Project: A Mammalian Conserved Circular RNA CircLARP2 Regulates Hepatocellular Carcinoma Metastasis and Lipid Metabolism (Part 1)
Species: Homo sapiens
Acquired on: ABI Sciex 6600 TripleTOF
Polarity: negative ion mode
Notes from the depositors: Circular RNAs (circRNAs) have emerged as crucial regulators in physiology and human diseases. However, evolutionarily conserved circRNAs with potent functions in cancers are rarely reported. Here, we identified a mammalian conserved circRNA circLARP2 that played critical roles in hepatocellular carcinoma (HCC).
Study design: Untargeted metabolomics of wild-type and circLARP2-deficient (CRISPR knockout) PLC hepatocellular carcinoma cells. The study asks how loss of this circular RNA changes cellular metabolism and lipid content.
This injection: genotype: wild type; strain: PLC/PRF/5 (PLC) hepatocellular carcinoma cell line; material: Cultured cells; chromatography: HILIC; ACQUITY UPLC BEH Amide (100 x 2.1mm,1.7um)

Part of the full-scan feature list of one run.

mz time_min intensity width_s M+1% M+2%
650.3097 1.97 1.4e5 9 - -
566.1071 1.97 1.4e5 9 93 -
680.3280 1.97 1.3e5 10 - -
618.3145 1.97 1.2e5 7 - -
656.2433 1.97 1.0e5 5 - -
848.2530 1.97 9.6e4 16 - -
764.2948 1.99 4.9e5 11 30 -
520.2681 1.99 4.3e5 9 20 -
556.3210 1.99 3.5e5 11 - -
624.3071 1.99 1.9e5 9 53 -
588.2556 1.99 1.6e5 9 - -
1223.6728 1.99 1.6e5 7 - -
558.3172 1.99 1.5e5 10 - -
692.2942 1.99 1.4e5 8 - -
397.3083 1.99 9.4e4 7 - -
1285.6424 1.99 9.3e4 4 - -
771.3145 2.01 1.7e5 9 - -
833.2853 2.01 1.5e5 9 - -
642.3802 2.01 1.4e5 7 - -
718.2961 2.01 1.2e5 7 - -
968.2563 2.01 1.1e5 12 - -
409.3449 2.03 7.4e5 9 27 -
390.2698 2.03 4.0e5 9 24 -
999.6461 2.03 1.3e5 11 - -
421.2644 2.03 1.2e5 7 - -
1067.6328 2.03 1.0e5 4 - -
574.2785 2.05 3.3e5 9 - -
642.2658 2.05 1.4e5 8 - -
608.2543 2.06 3.3e5 10 25 -
554.3486 2.06 3.2e5 17 - -
667.3102 2.06 1.8e5 12 - -
636.2502 2.06 1.4e5 6 34 -
812.2175 2.06 1.3e5 9 44 -
562.2506 2.06 9.6e4 6 - -
546.2836 2.08 1.1e6 10 30 7
614.2717 2.08 4.2e5 10 30 -
676.2422 2.08 2.8e5 9 31 -
682.2594 2.08 2.3e5 10 33 -
630.2363 2.08 1.2e5 8 - -
750.2462 2.08 1.1e5 10 39 -
494.3274 2.08 1.0e5 15 - -
536.2544 2.10 1.8e5 11 - -
592.3644 2.10 1.7e5 14 - -
744.2306 2.10 1.7e5 13 43 -
623.3823 2.10 1.5e5 6 42 -
660.3136 2.10 1.0e5 10 - -
575.2811 2.10 9.4e4 5 - -
407.2584 2.12 9.2e5 14 23 -
464.3166 2.12 9.1e5 9 22 -
664.4224 2.12 5.0e5 11 46 12
592.3258 2.12 2.2e5 11 37 -
475.2464 2.12 1.1e5 14 - -
554.3269 2.14 1.4e5 10 - -
582.3217 2.14 9.1e4 9 - -
371.2389 2.19 2.0e5 9 27 -
300.9033 2.19 1.8e5 56 - -
550.3537 2.21 7.2e5 10 32 -
526.3539 2.21 5.6e5 9 25 -
490.3325 2.21 2.8e5 9 29 -
466.3326 2.21 2.6e5 9 - -
690.4379 2.21 1.6e5 13 37 -
299.2029 2.21 1.1e5 5 - -
368.2821 2.21 1.1e5 9 - -
511.3062 2.21 1.0e5 9 - -
265.1489 2.23 5.2e5 9 16 -
655.4244 2.23 5.0e5 9 43 14
409.2746 2.23 4.5e5 11 21 -
314.2269 2.23 4.2e5 8 20 37
324.2557 2.23 3.4e5 5 21 -
311.1698 2.23 1.8e5 10 - -
232.9154 2.23 1.7e5 50 - -
433.2740 2.23 1.3e5 11 34 -
293.1772 2.23 1.3e5 10 - -
701.4298 2.23 1.1e5 9 48 -
691.4012 2.23 1.0e5 10 52 -
618.3415 2.23 9.6e4 11 - -
354.9587 2.23 9.6e4 34 - -
423.2770 2.23 9.5e4 5 - -
415.2654 2.23 9.1e4 9 - -
572.2609 2.24 5.3e5 7 27 -
566.2434 2.24 3.9e5 7 35 -
640.2487 2.24 3.3e5 9 25 -
494.2443 2.24 2.2e5 9 - -
708.2371 2.24 1.7e5 9 25 -
588.2263 2.24 1.4e5 6 - -
339.2014 2.24 1.3e5 11 - -
413.2483 2.24 1.1e5 6 - -
379.9233 2.24 1.1e5 10 - -
634.2318 2.26 3.3e5 9 34 -
702.2194 2.26 2.0e5 9 39 -
770.2065 2.26 1.7e5 9 30 -
520.2373 2.26 1.2e5 7 - -
418.2978 2.26 9.2e4 8 - -
368.8909 2.28 1.7e5 57 - -
492.3485 2.28 1.7e5 10 28 -
504.3116 2.28 1.1e5 15 34 -
656.2151 2.28 9.8e4 9 - -
435.2900 2.30 2.2e5 13 - -
580.3644 2.30 1.7e5 12 34 -
552.3698 2.32 4.3e5 10 24 8
466.2959 2.33 1.6e5 10 22 -
598.2768 2.35 1.1e5 9 35 -
312.2557 2.35 1.1e5 10 24 -
530.2889 2.37 3.0e5 10 30 -
694.4333 2.40 3.3e5 14 40 10
349.2435 2.49 1.5e5 10 30 -
720.4494 2.49 1.1e5 15 41 -
344.2823 2.55 1.1e5 8 22 -
521.2300 2.60 1.9e5 10 25 -
453.2425 2.62 5.6e5 11 26 -
515.2130 2.62 1.6e5 11 39 -
339.2668 2.62 1.2e5 10 - -
651.1888 2.62 1.0e5 10 28 -
351.2669 2.64 4.3e5 10 25 -
328.2330 2.64 3.2e5 11 19 -
396.2207 2.64 2.7e5 12 25 -
583.2012 2.64 1.4e5 11 24 -
307.2768 2.64 1.2e5 9 22 -
735.4448 2.65 3.0e5 12 51 20
339.2343 2.67 9.2e4 9 - -
508.3429 2.69 8.7e5 10 30 6
636.3522 2.69 3.6e5 10 35 9
704.3401 2.69 2.3e5 9 28 -
834.2983 2.69 1.2e5 10 35 -
772.3284 2.69 1.1e5 12 31 -
698.3232 2.69 1.0e5 9 - -
558.3352 2.69 9.9e4 9 - -
450.3011 2.71 3.4e5 17 33 -
370.2977 2.71 2.3e5 10 33 -
766.3106 2.71 1.2e5 10 - -
360.2690 2.73 1.7e5 9 - -
411.2703 2.74 7.9e5 9 28 -
479.2583 2.74 2.8e5 9 28 -
225.8978 2.74 1.5e5 19 - -
280.9393 2.74 1.0e5 12 - -
547.2457 2.74 9.7e4 9 - -
423.2802 2.76 4.8e5 11 26 -
534.3584 2.76 1.7e5 11 41 -
300.2555 2.76 1.3e5 5 - -
377.2838 2.76 1.2e5 10 - -
354.2488 2.76 1.2e5 14 - -
594.3802 2.78 6.0e5 9 32 8
327.2344 2.78 4.5e5 9 - -
395.2218 2.78 3.0e5 6 - -
457.1929 2.78 1.9e5 9 - -
356.2822 2.78 1.8e5 6 - -
290.2269 2.78 1.6e5 6 - -
436.8795 2.78 1.3e5 48 - -
463.2907 2.78 1.3e5 9 26 -
525.1805 2.78 1.2e5 7 49 -
617.2904 2.80 9.2e4 11 - -
616.2874 2.87 3.5e5 10 - -
610.2700 2.87 2.3e5 11 - -
746.2452 2.87 1.3e5 9 - -
752.2620 2.87 1.2e5 11 - -
538.2700 2.87 1.2e5 6 - -
464.1656 2.87 9.8e4 6 - -
814.2332 2.87 9.6e4 10 - -
548.2993 2.89 1.0e6 10 27 5
678.2579 2.89 2.3e5 10 32 -
684.2752 2.89 2.0e5 11 37 -
351.0138 2.89 1.5e5 29 - -
493.1364 2.89 1.3e5 5 - -
561.1236 2.89 1.3e5 5 - -
284.9329 2.89 1.0e5 19 - -
227.2021 2.90 7.9e5 5 14 -
316.2424 2.90 7.0e5 10 22 31
295.1902 2.90 3.8e5 5 - -
357.1611 2.90 3.7e5 6 17 -
425.1487 2.90 1.7e5 6 - -
363.1783 2.90 1.5e5 5 - -
221.1552 2.90 1.4e5 11 - -
297.1542 2.90 1.3e5 12 - -
256.9560 2.92 6.1e5 10 - -
230.9564 2.92 4.9e5 19 - -
311.1698 2.92 3.3e5 12 18 -
293.1770 2.92 2.9e5 12 - -
550.8667 2.92 2.0e5 36 - -
285.9096 2.92 1.8e5 10 - -
283.2653 2.92 1.8e5 23 - -
658.3929 2.92 1.6e5 10 - -
598.8570 2.92 1.6e5 13 - -
534.3224 2.92 1.6e5 6 - -
311.2029 2.92 1.3e5 14 - -
365.8860 2.92 1.3e5 11 - -
207.9315 2.92 1.3e5 7 - -
343.9961 2.92 1.2e5 12 - -
384.8756 2.92 1.0e5 13 - -
446.9076 2.94 1.1e6 14 10 -
265.1489 2.94 9.7e5 13 - -
203.0604 2.94 8.6e5 12 7 -
506.3271 2.94 6.8e5 10 27 -
280.2656 2.94 3.7e5 6 20 -
325.1856 2.94 3.5e5 12 18 -
294.9545 2.94 3.1e5 15 - -
644.8537 2.94 3.1e5 13 - -
271.2289 2.94 3.0e5 13 - -
356.9253 2.94 2.4e5 12 15 -
456.8638 2.94 2.3e5 13 - -
204.9570 2.94 2.1e5 22 - -
388.8753 2.94 2.0e5 14 - -
524.8512 2.94 2.0e5 13 - -
262.9381 2.94 1.9e5 13 - -
224.9390 2.94 1.7e5 8 - -
418.3011 2.94 1.7e5 8 - -
303.9145 2.94 1.6e5 7 - -
371.9024 2.94 1.6e5 10 - -
308.9080 2.94 1.5e5 15 - -
328.9051 2.94 1.5e5 13 - -
574.3152 2.94 1.3e5 8 - -
239.9037 2.94 1.3e5 12 - -
468.8992 2.94 1.1e5 14 - -
583.2587 2.94 1.1e5 8 - -
439.8900 2.94 1.1e5 20 - -
233.9314 2.94 9.2e4 14 - -
560.8883 2.94 9.1e4 17 - -
372.9030 2.96 9.7e5 14 8 -
508.8780 2.96 7.5e5 13 10 -
288.9376 2.96 7.1e5 15 17 13
278.9160 2.96 3.9e5 23 - -
326.9052 2.96 3.8e5 15 - -
482.8793 2.96 2.8e5 30 - -
650.8705 2.96 2.3e5 13 - -
401.0794 2.96 2.3e5 27 33 -
254.9269 2.96 2.2e5 15 - -
249.9789 2.96 2.2e5 10 - -
339.2014 2.96 2.2e5 12 24 -
316.8885 2.96 1.9e5 20 - -
712.8418 2.96 1.8e5 13 - -
322.9152 2.96 1.5e5 14 - -
416.8970 2.96 1.4e5 10 - -
210.9500 2.96 1.1e5 23 - -
718.8589 2.96 1.1e5 11 - -
232.9450 2.96 1.1e5 16 - -
246.9371 2.96 1.0e5 18 - -
268.9552 2.96 9.3e4 27 - -
385.1924 2.96 9.1e4 13 - -
440.8904 2.97 8.7e5 16 9 -
514.8951 2.97 7.4e5 14 14 -
394.8928 2.97 6.1e5 14 7 24
226.9665 2.97 5.2e5 14 13 15
576.8658 2.97 5.1e5 13 - -
258.9171 2.97 3.3e5 13 - -
248.9008 2.97 3.2e5 13 - -
403.2660 2.97 2.8e5 9 43 -
434.8733 2.97 2.6e5 14 - -
462.8810 2.97 2.6e5 14 - -
362.9424 2.97 2.5e5 15 22 26
254.9181 2.97 2.5e5 16 - -
530.8686 2.97 2.1e5 13 - -
638.8371 2.97 1.9e5 15 - -
588.9000 2.97 1.4e5 14 - -
592.8395 2.97 1.4e5 10 - -
360.9150 2.97 1.4e5 11 - -
430.9296 2.97 1.3e5 11 - -
350.9251 2.97 1.1e5 29 - -
260.9171 2.97 1.1e5 12 - -
240.9116 2.97 1.1e5 11 - -
620.8592 2.97 1.0e5 13 - -
398.9137 2.97 1.0e5 27 - -
780.8290 2.97 9.8e4 16 - -
256.9965 2.97 9.7e4 17 - -
682.8296 2.97 9.7e4 15 - -
418.8962 2.97 9.7e4 11 - -
294.9160 2.97 9.6e4 19 - -
253.2181 2.99 1.1e6 5 13 -
474.1941 2.99 5.2e5 6 30 -
255.2338 2.99 4.7e5 6 18 -
452.9247 2.99 4.2e5 16 11 -
582.8828 2.99 4.1e5 13 12 -
320.8876 2.99 3.2e5 13 - -
451.1648 2.99 2.4e5 6 - -
248.9102 2.99 2.4e5 14 - -
570.8488 2.99 2.3e5 15 - -
264.9355 2.99 2.3e5 14 - -
217.1126 2.99 2.3e5 12 - -
502.8611 2.99 2.0e5 13 - -
542.1819 2.99 1.9e5 7 - -
424.9131 2.99 1.7e5 28 24 -
266.1522 2.99 1.5e5 12 - -
346.9036 2.99 1.5e5 15 - -
336.9432 2.99 1.4e5 12 - -
419.2411 2.99 1.4e5 7 - -
316.8981 2.99 1.4e5 17 - -
226.9185 2.99 1.4e5 16 - -
384.8863 2.99 1.4e5 11 - -
226.9280 2.99 1.2e5 13 - -
706.8245 2.99 1.1e5 16 - -
660.8284 2.99 1.1e5 21 - -
672.1404 2.99 1.0e5 6 - -
484.8850 2.99 1.0e5 13 - -
544.8493 2.99 1.0e5 37 - -
317.9525 2.99 1.0e5 16 - -
612.8368 2.99 1.0e5 12 - -
321.2059 3.01 6.2e5 5 20 -
383.1766 3.01 4.8e5 6 26 -
401.2924 3.01 3.7e5 7 23 -
667.5359 3.01 3.4e5 7 47 -
414.8912 3.01 3.3e5 28 - -
445.2406 3.01 2.6e5 7 25 -
435.2899 3.01 1.9e5 15 29 -
389.1939 3.01 1.8e5 6 - -
618.8539 3.01 1.8e5 17 - -
587.1399 3.01 1.7e5 6 - -
519.1518 3.01 1.7e5 7 - -
400.9106 3.01 1.7e5 15 - -
478.3924 3.01 1.7e5 9 - -
492.9009 3.01 1.3e5 32 - -
552.8724 3.01 1.2e5 13 - -
444.3173 3.01 1.2e5 7 - -
419.3036 3.01 1.2e5 11 - -
476.8619 3.01 1.2e5 15 - -
457.1817 3.01 1.2e5 5 - -
513.1354 3.01 1.2e5 6 - -
525.1696 3.01 1.0e5 5 - -
546.8554 3.01 9.7e4 33 - -
583.4966 3.01 9.4e4 4 - -
735.5237 3.01 9.3e4 6 - -
408.8742 3.01 9.1e4 16 - -
303.2342 3.03 4.6e5 8 26 -
371.2219 3.03 2.4e5 6 23 -
433.1924 3.03 1.8e5 7 - -
286.9709 3.03 1.4e5 15 - -
686.8419 3.03 1.4e5 28 - -
620.3573 3.03 1.2e5 12 41 -
552.3695 3.04 7.8e5 11 32 6
492.3481 3.04 3.1e5 11 37 -
420.9084 3.04 2.2e5 20 - -
392.2670 3.04 1.3e5 6 - -
391.2638 3.17 1.2e5 19 - -
399.2704 3.19 3.0e5 12 21 -
554.3851 3.26 1.4e5 11 28 -
594.2754 3.31 1.3e5 7 30 -
668.2810 3.31 1.0e5 10 - -
532.3046 3.33 4.5e5 10 29 5
600.2925 3.33 1.7e5 9 36 -
662.2634 3.33 1.1e5 10 - -
340.2873 3.48 2.3e5 10 20 -
411.2923 3.60 1.2e5 9 31 -
498.8508 3.60 1.0e5 79 - -
377.2747 3.65 1.3e5 13 26 -
389.2731 3.69 9.7e4 10 - -
663.2529 3.76 1.2e5 11 47 -
533.2940 3.78 7.1e5 10 33 8
550.2851 3.78 1.3e5 11 29 -
601.2819 3.80 2.1e5 10 29 -
372.3134 3.80 1.8e5 8 25 -
595.2649 3.80 1.7e5 10 39 -
669.2699 3.80 1.2e5 12 34 -
362.2849 3.80 9.4e4 8 - -
523.2652 3.82 1.0e5 10 - -
731.2401 3.82 9.2e4 10 58 -
413.2861 3.89 3.5e5 12 26 -
481.2741 3.89 9.4e4 13 - -
462.3282 3.90 1.1e5 10 - -
365.2537 3.96 1.6e5 10 26 -
596.3961 3.99 1.3e5 11 42 -
403.2660 3.99 1.1e5 9 41 -
294.8864 4.10 1.5e5 197 - -
478.3325 4.10 9.1e4 11 - -
451.3120 4.14 1.1e5 11 24 -
556.8841 4.15 1.3e5 100 - -
566.8384 4.15 9.8e4 22 - -
430.8625 4.17 9.4e4 199 - -
657.1436 4.26 1.1e5 11 28 -
393.2794 4.28 3.5e5 6 22 30
731.4040 4.28 1.8e5 9 37 -
403.3079 4.28 1.7e5 7 20 -
583.1389 4.28 1.3e5 11 - -
417.2094 4.28 1.1e5 10 - -
527.1844 4.28 1.1e5 10 - -
385.1924 4.30 5.9e5 9 24 -
355.1597 4.30 3.9e5 10 21 -
323.2217 4.30 3.7e5 9 19 -
521.1678 4.30 2.8e5 9 23 -
453.1803 4.30 2.4e5 9 21 -
231.9322 4.30 2.2e5 10 - -
589.1556 4.30 2.1e5 11 21 -
515.1509 4.30 1.9e5 12 21 -
391.2097 4.30 1.9e5 9 27 -
595.4280 4.30 1.8e5 8 53 -
663.4157 4.30 1.7e5 8 42 -
533.4572 4.30 1.7e5 6 35 -
446.1628 4.30 1.6e5 9 16 -
301.2395 4.30 1.6e5 5 - -
459.1973 4.30 1.2e5 9 - -
601.4455 4.30 1.2e5 6 37 -
799.3913 4.30 1.1e5 10 48 -
669.4327 4.30 1.1e5 8 46 -
293.1771 4.30 1.0e5 9 28 -
375.1636 4.30 9.7e4 9 - -
651.1266 4.33 1.1e5 11 - -
281.2497 4.51 1.1e6 7 19 -
411.2082 4.51 6.7e5 8 22 -
479.1961 4.51 3.3e5 8 22 -
547.1838 4.51 3.0e5 9 31 -
615.1715 4.51 2.2e5 9 38 -
417.2253 4.51 2.2e5 7 25 -
485.2135 4.51 1.8e5 8 23 -
502.2257 4.51 1.4e5 12 29 -
